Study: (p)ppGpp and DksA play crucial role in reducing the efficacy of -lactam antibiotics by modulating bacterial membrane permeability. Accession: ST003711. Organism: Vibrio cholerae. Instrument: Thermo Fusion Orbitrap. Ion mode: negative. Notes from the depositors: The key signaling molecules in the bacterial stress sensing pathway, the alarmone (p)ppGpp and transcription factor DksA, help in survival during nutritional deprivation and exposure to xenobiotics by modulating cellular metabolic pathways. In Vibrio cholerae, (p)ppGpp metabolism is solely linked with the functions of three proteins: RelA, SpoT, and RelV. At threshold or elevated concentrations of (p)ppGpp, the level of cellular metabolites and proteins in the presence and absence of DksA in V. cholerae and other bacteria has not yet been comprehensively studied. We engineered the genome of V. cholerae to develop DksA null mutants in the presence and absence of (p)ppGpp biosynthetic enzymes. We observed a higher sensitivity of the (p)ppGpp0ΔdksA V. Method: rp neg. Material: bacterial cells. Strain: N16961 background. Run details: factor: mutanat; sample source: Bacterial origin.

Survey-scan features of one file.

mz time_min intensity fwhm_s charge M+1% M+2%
189.8615 1.14 3.7e3 11 - - -
133.0154 1.17 3.4e4 5 - - -
286.0171 1.17 2.6e4 7 - - -
264.0727 1.17 2.1e4 16 - - -
414.0435 1.17 2.1e4 14 - - -
187.8735 1.17 1.9e4 27 - - -
196.0476 1.17 1.9e4 9 - - -
208.0007 1.17 1.9e4 5 - - -
151.0390 1.17 1.8e4 12 - - -
439.0965 1.17 1.6e4 5 - - -
294.9646 1.17 1.5e4 5 - - -
187.0724 1.17 1.3e4 11 - - -
340.9700 1.17 1.1e4 7 - - -
234.8559 1.17 9.0e3 32 - - -
396.0814 1.17 8.2e3 18 - - -
223.8396 1.17 8.0e3 71 - - -
300.0856 1.17 7.9e3 9 - - -
159.8600 1.17 7.7e3 37 - - -
303.0059 1.17 7.4e3 12 - - -
148.9389 1.17 6.8e3 96 - - -
412.1464 1.17 6.4e3 7 - - -
444.9732 1.17 6.2e3 11 - - -
213.8732 1.17 6.0e3 25 - - -
162.9824 1.17 5.4e3 25 - - -
360.0527 1.17 5.3e3 9 - - -
220.8451 1.17 5.0e3 11 - - -
170.9441 1.17 3.6e3 7 - - -
161.0454 1.20 2.8e4 14 - - -
257.0435 1.20 2.5e4 9 - - -
221.9469 1.20 1.9e4 41 - - -
112.0168 1.20 1.5e4 9 - - -
146.9965 1.20 1.1e4 7 - - -
219.8627 1.20 1.1e4 23 - - -
143.0348 1.20 9.5e3 25 - - -
102.9333 1.20 6.8e3 101 - - -
536.8231 1.20 6.5e3 28 - - -
256.9505 1.20 5.8e3 7 - - -
216.0707 1.20 5.7e3 9 - - -
191.9305 1.20 4.7e3 21 - - -
159.8937 1.20 4.6e3 23 - - -
223.9021 1.20 4.4e3 30 - - -
189.0404 1.23 6.3e3 14 - - -
116.9207 1.23 5.4e3 16 - - -
73.0293 1.23 4.8e3 41 - - -
177.9570 1.23 4.6e3 19 - - -
410.8125 1.23 3.1e3 12 - - -
233.9309 1.26 3.6e4 172 - - -
115.9205 1.26 3.5e4 85 - - -
144.9233 1.26 1.6e4 133 - - -
91.0125 1.26 9.1e3 46 - - -
229.9525 1.26 8.6e3 9 - - -
224.9993 1.26 6.6e3 7 - - -
217.8834 1.26 4.9e3 7 - - -
106.9436 1.26 4.0e3 37 - - -
138.8908 1.26 3.9e3 18 - - -
146.9829 1.29 2.5e4 9 - - -
174.0020 1.29 2.4e4 9 - - -
134.8647 1.29 2.3e4 41 - - -
113.0242 1.29 2.0e4 42 - - -
223.9181 1.29 1.8e4 9 - - -
234.0620 1.29 1.8e4 14 - - -
218.9824 1.29 1.3e4 9 - - -
204.9935 1.29 1.2e4 9 - - -
283.9294 1.29 1.2e4 9 - - -
189.8706 1.29 1.0e4 28 - - -
176.9981 1.29 9.8e3 25 - - -
188.9491 1.29 9.7e3 9 - - -
396.0461 1.29 6.9e3 11 - - -
369.9219 1.29 6.5e3 9 - - -
391.0543 1.29 5.4e3 9 - - -
230.9560 1.29 5.3e3 18 - - -
350.8584 1.29 5.2e3 64 - - -
208.9833 1.29 5.2e3 7 - - -
209.9354 1.29 5.1e3 90 - - -
225.9152 1.29 5.0e3 7 - - -
361.9963 1.29 4.5e3 9 - - -
184.9857 1.29 4.2e3 21 - - -
404.0539 1.29 4.0e3 7 - - -
554.8335 1.29 3.8e3 14 - - -
90.9954 1.32 1.1e4 16 - - -
136.8629 1.32 1.0e4 9 - - -
114.0195 1.32 7.8e3 32 - - -
490.8175 1.32 6.0e3 73 - - -
595.6637 1.32 4.6e3 12 - - -
179.0349 1.32 3.2e3 18 - - -
113.9260 1.32 3.2e3 12 - - -
148.0436 1.35 3.0e4 9 - - -
216.0313 1.35 1.7e4 9 - - -
292.9665 1.35 1.4e4 9 - - -
191.8550 1.35 1.3e4 32 - - -
90.9929 1.35 1.2e4 9 - - -
118.0508 1.35 8.3e3 14 - - -
249.0552 1.35 7.7e3 14 - - -
134.9878 1.35 5.6e3 131 - - -
128.8779 1.35 4.8e3 32 - - -
297.8274 1.35 4.8e3 21 - - -
315.8334 1.38 1.5e4 64 - - -
141.8680 1.38 9.8e3 41 - - -
303.9359 1.38 9.6e3 7 - - -
358.9881 1.38 9.5e3 12 - - -
166.0509 1.38 9.1e3 14 - - -
700.0778 1.38 7.5e3 19 - - -
308.0989 1.38 7.5e3 19 - - -
186.8976 1.38 6.8e3 35 - - -
363.0350 1.38 6.7e3 25 - - -
329.0621 1.38 5.5e3 11 - - -
161.8756 1.38 5.5e3 27 - - -
359.9961 1.38 5.4e3 9 - - -
218.0671 1.38 5.4e3 11 - - -
620.0540 1.38 5.0e3 19 - - -
147.9628 1.38 4.7e3 7 - - -
307.0748 1.38 4.5e3 11 - - -
244.8847 1.38 4.0e3 16 - - -
104.9281 1.38 3.8e3 25 - - -
344.8747 1.41 3.8e4 9 - - -
292.8953 1.41 3.7e4 9 - - -
267.0389 1.41 3.2e4 7 - - -
179.9833 1.41 2.9e4 11 - - -
284.9579 1.41 2.4e4 9 - - -
294.8922 1.41 2.3e4 9 - - -
267.9552 1.41 2.2e4 7 - - -
251.9828 1.41 1.9e4 9 - - -
302.9240 1.41 1.6e4 9 - - -
197.8898 1.41 1.6e4 35 - - -
286.8606 1.41 1.5e4 11 - - -
269.9556 1.41 1.5e4 7 - - -
257.9998 1.41 1.5e4 9 - - -
308.9585 1.41 1.5e4 7 - - -
204.9886 1.41 1.4e4 11 - - -
256.0045 1.41 1.4e4 7 - - -
352.9065 1.41 1.3e4 7 - - -
333.9818 1.41 1.3e4 9 - - -
380.9403 1.41 1.1e4 9 - - -
99.9256 1.41 1.1e4 87 - - -
236.9266 1.41 1.1e4 173 - - -
240.9241 1.41 1.1e4 7 - - -
247.8975 1.41 1.0e4 7 - - -
181.9804 1.41 1.0e4 9 - - -
317.8306 1.41 9.9e3 87 - - -
362.9352 1.41 9.9e3 9 - - -
292.0441 1.41 8.9e3 9 - - -
325.9870 1.41 8.3e3 7 - - -
335.9427 1.41 8.2e3 7 - - -
224.9089 1.41 7.8e3 27 - - -
221.9500 1.41 7.6e3 7 - - -
274.9167 1.41 7.6e3 7 - - -
253.9896 1.41 6.2e3 7 - - -
313.9345 1.41 5.5e3 11 - - -
230.9824 1.41 5.3e3 18 - - -
153.8999 1.41 4.7e3 48 - - -
368.9996 1.41 3.6e3 14 - - -
260.8162 1.41 3.6e3 14 - - -
215.0174 1.44 3.6e4 11 - - -
235.9186 1.44 1.9e4 7 - - -
232.0076 1.44 1.8e4 11 - - -
236.9994 1.44 1.7e4 11 - - -
246.9550 1.44 1.2e4 11 - - -
438.5842 1.44 1.0e4 48 - - -
346.8717 1.44 8.2e3 7 - - -
236.0053 1.44 7.4e3 7 - - -
162.8933 1.44 6.6e3 126 - - -
170.8332 1.44 6.4e3 44 - - -
363.0544 1.44 5.8e3 11 - - -
226.9705 1.44 4.6e3 7 - - -
340.9931 1.44 3.3e3 14 - - -
173.0087 1.47 2.3e4 5 - - -
148.9187 1.47 1.6e4 73 - - -
85.0293 1.47 7.4e3 32 - - -
237.9151 1.47 6.7e3 7 - - -
216.9935 1.47 5.6e3 9 - - -
273.8920 1.47 5.3e3 7 - - -
257.8567 1.47 3.8e3 35 - - -
247.8849 1.47 3.5e3 28 - - -
155.0349 1.50 1.9e4 9 - - -
209.9190 1.50 1.0e4 83 - - -
328.9039 1.50 8.8e3 32 - - -
184.9547 1.50 7.9e3 14 - - -
320.8645 1.50 7.6e3 69 - - -
201.9570 1.50 7.3e3 14 - - -
310.9788 1.50 6.5e3 11 - - -
188.8614 1.50 6.0e3 14 - - -
327.8594 1.50 5.3e3 23 - - -
118.9325 1.50 5.0e3 60 - - -
291.8837 1.50 4.0e3 16 - - -
141.0192 1.50 3.9e3 25 - - -
296.9632 1.50 2.6e3 11 - - -
194.9243 1.53 1.9e4 96 - - -
216.8771 1.53 1.9e4 30 - - -
245.8948 1.53 1.9e4 14 - - -
348.8594 1.53 1.4e4 168 - - -
91.0141 1.53 1.4e4 34 - - -
134.8660 1.53 1.4e4 41 - - -
261.8511 1.53 1.0e4 92 - - -
232.8587 1.53 9.8e3 69 - - -
290.9451 1.53 9.7e3 12 - - -
292.9452 1.53 9.6e3 12 - - -
156.0301 1.53 8.0e3 18 - - -
281.9051 1.53 7.8e3 14 - - -
314.9269 1.53 4.8e3 11 - - -
182.9193 1.53 4.1e3 23 - - -
